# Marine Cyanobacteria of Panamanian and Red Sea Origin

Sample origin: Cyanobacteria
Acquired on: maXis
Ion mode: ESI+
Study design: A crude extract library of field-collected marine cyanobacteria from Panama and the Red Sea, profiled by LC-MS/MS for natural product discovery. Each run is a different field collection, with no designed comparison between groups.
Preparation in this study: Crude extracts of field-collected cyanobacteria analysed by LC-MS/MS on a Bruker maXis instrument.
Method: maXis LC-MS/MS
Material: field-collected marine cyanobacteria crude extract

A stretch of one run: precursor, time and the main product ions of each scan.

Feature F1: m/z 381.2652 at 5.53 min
<15%: 351.184 347.233 333.194 321.140 320.134 303.232 301.215 249.109 225.117 221.112 196.087 158.052 157.104 145.103 134.066 128.062 | 15-50%: 366.212 | >50%: 381.264

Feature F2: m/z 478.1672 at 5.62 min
<15%: 461.251 419.812 405.174 385.213 351.181 335.191 245.098 204.109 168.094 153.071 147.039 119.092 110.060 107.049 98.059 97.063 | 15-50%: 244.095 | >50%: 478.161

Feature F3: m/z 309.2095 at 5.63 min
<15%: 294.213 292.196 277.216 263.199 255.176 249.184 245.188 215.124 211.131 191.106 177.128 165.122 107.084 | 15-50%: 291.197 273.186 151.111 133.100 | >50%: 293.212

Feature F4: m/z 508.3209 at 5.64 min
<15%: 506.318 506.283 505.314 440.722 414.155 378.204 372.229 317.208 305.171 281.153 248.296 237.064 168.104 147.045 | >50%: 508.315

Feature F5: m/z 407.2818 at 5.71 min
<15%: 365.241 363.215 348.178 326.204 289.182 265.079 261.113 234.162 226.098 210.098 167.110 149.029 145.099 123.114 121.062 119.086 | >50%: 407.277 405.262

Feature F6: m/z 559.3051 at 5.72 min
<15%: 550.771 427.220 413.206 411.278 411.230 396.195 390.219 331.161 299.141 293.196 278.160 263.137 251.134 180.102 126.056 | 15-50%: 527.270 395.193 | >50%: 559.299

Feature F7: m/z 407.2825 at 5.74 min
<15%: 405.211 373.198 359.261 344.226 319.225 317.144 315.162 274.088 243.137 237.177 165.056 164.112 155.081 147.085 142.073 121.098 98.062 | >50%: 405.262

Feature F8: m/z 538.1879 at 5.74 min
<15%: 536.381 536.317 535.299 447.196 351.181 345.211 335.235 303.177 299.142 264.157 244.098 217.125 120.042 | 15-50%: 344.208 304.116 173.156 98.059 | >50%: 538.182

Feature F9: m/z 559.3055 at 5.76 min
<15%: 557.328 528.280 447.237 437.222 428.220 413.208 396.191 332.165 331.161 291.151 277.218 265.105 195.116 | 15-50%: 527.273 427.221 395.194 180.101 | >50%: 559.299

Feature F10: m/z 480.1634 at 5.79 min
<15%: 478.232 477.286 473.741 383.112 374.225 333.233 318.133 312.061 292.197 277.215 245.093 244.094 227.051 167.076 99.081 | 15-50%: 381.107 | >50%: 480.159 478.163

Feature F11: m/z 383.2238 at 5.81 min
<15%: 381.266 357.168 343.218 337.145 298.118 225.095 211.148 211.084 207.140 176.125 173.163 159.112 157.103 143.079 126.056 109.064 | 15-50%: 366.221 | >50%: 383.219

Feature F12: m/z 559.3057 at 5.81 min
<15%: 445.224 427.218 414.208 396.198 388.253 351.202 332.159 331.158 318.218 277.222 269.217 236.108 234.106 180.100 110.101 | 15-50%: 527.271 395.191 | >50%: 559.298

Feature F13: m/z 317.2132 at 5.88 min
<15%: 315.191 315.117 301.208 300.207 287.135 279.279 277.205 275.200 236.118 217.165 181.107 157.096 156.134 153.069 133.100 105.069 | 15-50%: 119.088 | >50%: 299.198

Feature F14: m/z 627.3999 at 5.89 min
<15%: 611.386 610.388 592.382 591.372 375.699 352.191 335.147 331.184 318.216 316.167 223.106 | 15-50%: 627.394 609.386 334.178 317.210 315.163 | >50%: 351.185 333.174

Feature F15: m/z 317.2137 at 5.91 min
<15%: 315.191 300.203 285.239 277.214 255.136 199.153 164.061 157.103 147.084 147.052 135.119 133.101 131.086 121.099 105.069 95.089 | 15-50%: 299.199 | >50%: 317.210

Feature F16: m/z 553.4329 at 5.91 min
15-50%: 517.402 497.355 483.344 341.247 183.116 173.135 159.116 133.099 131.085 109.101 | >50%: 536.419 535.415 518.406 369.276 185.132 171.118 145.101 143.085

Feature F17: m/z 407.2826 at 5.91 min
<15%: 404.263 404.233 382.285 366.231 365.233 295.166 277.212 168.098 | 15-50%: 405.261 | >50%: 407.278

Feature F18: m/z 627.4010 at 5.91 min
<15%: 625.320 610.373 586.265 352.199 334.249 331.186 318.210 289.186 229.081 | 15-50%: 627.396 609.387 591.372 334.176 317.210 316.167 | >50%: 351.185 333.173 315.163

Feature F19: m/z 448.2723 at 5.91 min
<15%: 446.285 445.285 406.224 366.293 365.255 273.197 | >50%: 448.267

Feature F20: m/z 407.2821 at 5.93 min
<15%: 405.260 404.217 390.209 378.261 373.262 367.141 365.233 359.280 321.109 211.122 210.135 204.113 189.136 185.097 137.057 | >50%: 407.278

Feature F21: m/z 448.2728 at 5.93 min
<15%: 445.324 445.289 406.216 262.079 229.126 210.103 187.160 173.132 170.076 143.095 124.077 | >50%: 448.267

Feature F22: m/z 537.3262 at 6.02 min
<15%: 500.293 497.306 346.215 316.210 312.180 295.695 295.100 229.144 223.144 209.063 174.157 173.153 163.115 | 15-50%: 345.208 | >50%: 344.206

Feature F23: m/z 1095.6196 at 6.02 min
<15%: 561.304 560.393 527.274 466.194 | 15-50%: 560.299 | >50%: 559.296

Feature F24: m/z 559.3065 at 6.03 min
<15%: 528.275 446.229 445.230 428.224 427.219 413.207 397.199 396.197 373.216 331.162 299.138 212.126 194.118 184.133 180.102 | 15-50%: 527.272 395.194 | >50%: 559.299

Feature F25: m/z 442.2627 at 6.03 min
<15%: 439.253 299.200 149.093 | 15-50%: 440.289 440.244 386.156 341.231 318.214 269.078 259.177 254.108 251.036 215.082 186.096 148.035 126.049 98.064 | >50%: 317.210

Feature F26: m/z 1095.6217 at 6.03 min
<15%: 562.320 561.303 559.391 528.272 527.267 344.215 229.146 | 15-50%: 560.301 | >50%: 559.298

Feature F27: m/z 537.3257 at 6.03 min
<15%: 535.321 534.273 473.269 346.216 312.180 265.254 240.120 229.148 134.091 | 15-50%: 345.211 173.153 | >50%: 344.207

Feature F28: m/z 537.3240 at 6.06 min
<15%: 535.316 439.110 437.268 419.299 370.131 346.216 344.277 324.192 314.224 312.181 237.133 230.148 229.146 227.066 174.156 173.154 | 15-50%: 345.211 | >50%: 344.205

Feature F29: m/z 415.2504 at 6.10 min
15-50%: 413.339 392.209 347.955 301.135 262.150 183.122 173.094 163.112 149.098 135.044 100.990 | >50%: 413.267 399.257 292.248 288.142 247.037 133.064 105.070

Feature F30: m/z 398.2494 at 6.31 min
<15%: 398.247 383.234 344.257 341.221 242.133 227.103 226.106 207.087 189.130 181.074 177.134 147.122 145.103 | 15-50%: 382.233 381.237 225.104 206.153 | >50%: 380.234

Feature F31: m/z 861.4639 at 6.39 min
<15%: 599.280 481.240 480.228 479.241 478.161 442.266 410.217 409.211 408.274 406.295 391.859 385.843 112.980 | 15-50%: 478.232 408.211 407.277 407.219 | >50%: 406.211

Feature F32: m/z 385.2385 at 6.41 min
<15%: 280.165 213.083 212.096 192.134 176.110 142.081 139.116 105.072 | 15-50%: 368.217 367.224 330.248 228.113 211.089 210.106 175.112 157.101 147.115 | >50%: 366.219

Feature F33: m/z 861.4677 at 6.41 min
<15%: 584.312 480.231 479.235 478.173 476.310 471.259 441.258 410.299 409.290 409.214 408.281 365.249 278.209 | 15-50%: 478.234 408.209 407.274 407.214 | >50%: 406.210

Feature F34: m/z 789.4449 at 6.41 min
<15%: 787.414 478.236 436.273 422.228 409.274 409.210 406.278 404.241 391.245 379.263 375.243 258.096 | 15-50%: 408.278 408.209 407.217 | >50%: 407.277 406.211

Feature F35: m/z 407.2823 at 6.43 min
<15%: 405.262 405.202 404.758 404.293 365.233 354.156 349.162 325.158 249.160 237.147 189.049 187.037 183.054 171.115 147.117 129.070 99.045 | >50%: 407.277

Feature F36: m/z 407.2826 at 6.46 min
<15%: 404.302 404.246 389.696 373.239 349.180 309.068 289.998 280.233 200.082 181.129 149.095 135.120 135.081 98.065 | 15-50%: 378.217 183.056 151.111 | >50%: 405.258

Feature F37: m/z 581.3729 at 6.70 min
>50%: 579.338 566.346 458.700 438.291 333.986 317.200 300.062 283.115 107.089

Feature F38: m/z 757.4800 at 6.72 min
>50%: 754.482 463.281 435.308 432.291 414.207 413.271 411.216 409.301 403.208 388.203 367.221 363.185 341.195 341.144

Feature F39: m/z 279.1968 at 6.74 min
<15%: 277.167 252.085 247.116 191.139 189.047 173.133 165.161 163.115 149.023 147.117 143.092 137.132 123.117 121.101 109.103 101.058 95.087 | >50%: 279.193

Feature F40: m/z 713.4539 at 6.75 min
>50%: 711.151 710.414 710.025 533.281 457.279 394.234 388.198 377.220 256.084 243.168

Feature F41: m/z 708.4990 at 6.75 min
15-50%: 691.468 626.850 604.311 473.225 449.259 417.264 388.201 369.227 305.126 | >50%: 706.415 706.359 409.285 277.214 233.192

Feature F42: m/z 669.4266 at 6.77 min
<15%: 667.502 666.458 665.466 648.433 628.333 625.800 493.139 414.273 413.264 409.212 389.200 349.118 280.195 245.088 234.190 187.149 142.058 | >50%: 669.419

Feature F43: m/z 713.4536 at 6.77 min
<15%: 711.337 710.485 710.411 455.230 424.237 390.205 388.203 361.231 310.144 182.095 | >50%: 713.445

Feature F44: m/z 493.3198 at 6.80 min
<15%: 491.797 491.273 490.280 475.295 455.710 381.179 361.214 310.208 291.141 176.131 155.066 142.060 140.084 | >50%: 493.315

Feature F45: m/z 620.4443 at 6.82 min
<15%: 605.437 148.081 147.079 | 15-50%: 604.412 450.086 447.248 426.257 368.789 321.236 321.187 265.097 235.148 234.197 233.189 177.113 133.088 119.046 | >50%: 603.412

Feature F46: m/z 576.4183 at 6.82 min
<15%: 574.341 561.388 488.293 447.258 331.216 325.156 309.190 277.222 221.138 197.068 191.102 184.118 165.095 149.095 | 15-50%: 560.387 559.387 233.191 | >50%: 576.410

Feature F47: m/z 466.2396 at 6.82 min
<15%: 456.356 430.237 381.236 380.158 341.196 263.169 235.098 177.125 | >50%: 466.233

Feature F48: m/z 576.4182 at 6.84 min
<15%: 385.223 321.241 309.121 234.189 221.136 194.129 175.072 165.090 149.136 147.078 118.083 | 15-50%: 560.389 447.259 277.217 233.190 121.066 | >50%: 576.412 559.385

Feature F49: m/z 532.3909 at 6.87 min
<15%: 311.998 310.693 299.153 278.903 277.222 245.122 241.107 236.057 234.190 233.190 178.116 177.121 165.087 121.065 | 15-50%: 516.360 403.237 | >50%: 532.385 515.359

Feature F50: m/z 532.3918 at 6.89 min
<15%: 517.370 497.274 484.149 427.312 356.221 320.027 277.216 267.175 253.139 159.120 133.085 124.123 | 15-50%: 516.361 403.231 233.186 165.092 121.066 | >50%: 515.357

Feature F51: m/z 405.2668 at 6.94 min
<15%: 387.251 359.188 357.130 345.223 341.176 325.208 293.139 232.180 203.125 195.138 149.094 142.064 129.016 126.053 | >50%: 405.261

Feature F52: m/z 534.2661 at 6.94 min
<15%: 532.299 523.309 520.245 318.212 | 15-50%: 532.381 515.362 502.145 500.295 317.218 285.051 199.050 180.080 156.081 | >50%: 534.261

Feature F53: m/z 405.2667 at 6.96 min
<15%: 389.273 387.251 374.201 341.167 307.197 301.994 293.140 293.078 171.066 160.058 143.059 142.061 131.084 131.059 127.056 111.040 107.951 | >50%: 405.261

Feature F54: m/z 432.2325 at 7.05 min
<15%: 429.261 390.209 352.145 345.198 281.189 275.100 233.136 227.092 225.128 219.202 199.151 199.078 179.143 177.130 176.998 159.046 133.102 | >50%: 432.227

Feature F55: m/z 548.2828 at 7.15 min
<15%: 523.328 519.192 489.266 488.256 447.281 418.203 393.183 349.241 273.067 217.095 206.135 149.092 116.028 105.074 98.059 97.029 | 15-50%: 490.261 | >50%: 548.275

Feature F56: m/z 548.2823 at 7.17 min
<15%: 533.251 490.253 420.210 418.219 351.177 341.185 321.237 288.152 227.211 201.094 191.098 174.091 128.044 109.104 | 15-50%: 488.257 | >50%: 548.278

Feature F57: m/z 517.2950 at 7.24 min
<15%: 485.357 426.073 420.230 360.260 286.142 280.197 265.126 264.126 226.082 217.031 178.086 146.095 136.036 126.055 107.048 | 15-50%: 286.103 279.194 | >50%: 517.287

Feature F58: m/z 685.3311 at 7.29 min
<15%: 667.308 643.273 635.276 593.239 566.247 565.241 537.260 507.236 494.228 390.202 | 15-50%: 683.429 668.321 625.267 608.293 388.201 320.256 | >50%: 685.324 607.292

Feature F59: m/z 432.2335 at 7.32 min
<15%: 403.695 396.251 389.189 333.180 309.127 212.103 211.154 171.115 164.102 161.134 161.092 149.131 149.096 148.037 147.076 135.078 133.087 | >50%: 432.228

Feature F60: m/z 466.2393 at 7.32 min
<15%: 463.242 433.288 432.272 430.259 427.248 415.265 409.125 362.112 361.250 344.739 341.206 272.168 232.134 197.010 193.085 159.089 156.080 | >50%: 466.234
